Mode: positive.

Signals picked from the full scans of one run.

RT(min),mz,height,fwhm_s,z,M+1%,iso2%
16.11,512.518,4.1e1,8,-,-,-
16.11,605.584,3.9e1,13,-,-,-
16.11,186.983,3.3e1,7,-,-,-
16.11,645.622,2.9e1,7,-,-,-
16.11,532.484,2.8e1,11,-,-,-
16.11,706.726,2.6e1,10,-,-,-
16.11,518.472,2.2e1,3,-,-,-
16.11,679.702,2.1e1,9,-,-,-
16.11,718.713,2.0e1,4,-,-,-
16.11,732.724,1.9e1,3,-,-,-
16.11,598.515,1.8e1,5,-,-,-
16.11,669.622,1.7e1,3,-,-,-
16.11,504.455,1.2e1,7,-,-,-
16.11,744.770,1.0e1,4,-,-,-
16.12,616.580,4.6e1,2,-,-,-
16.12,522.501,3.9e1,4,-,-,-
16.12,573.521,1.9e1,5,-,-,-
16.12,419.315,1.4e1,4,-,-,-
16.12,162.910,1.2e1,4,-,-,-
16.13,588.548,5.0e1,13,-,-,-
16.13,129.993,2.7e1,6,-,-,-
16.13,145.961,2.6e1,3,-,-,-
16.13,698.663,2.5e1,6,-,-,-
16.13,612.639,2.4e1,5,-,-,-
16.13,110.016,1.4e1,7,-,-,-
16.13,101.507,1.4e1,7,-,-,-
16.13,171.147,1.0e1,7,-,-,-
16.13,484.489,1.9e1,10,-,-,-
16.13,487.374,1.7e1,8,-,-,-
16.13,284.913,1.5e1,6,-,-,-
16.14,184.988,4.8e1,15,-,-,-
16.14,569.583,3.5e1,13,-,-,-
16.14,619.610,3.2e1,9,-,-,-
16.14,600.547,2.9e1,3,-,-,-
16.14,397.292,2.8e1,4,-,-,-
16.15,526.536,4.3e1,8,-,-,-
16.15,678.699,3.9e1,9,-,-,-
16.15,182.966,3.3e1,5,-,-,-
16.15,647.637,2.9e1,5,-,-,-
16.15,682.620,2.7e1,4,-,-,-
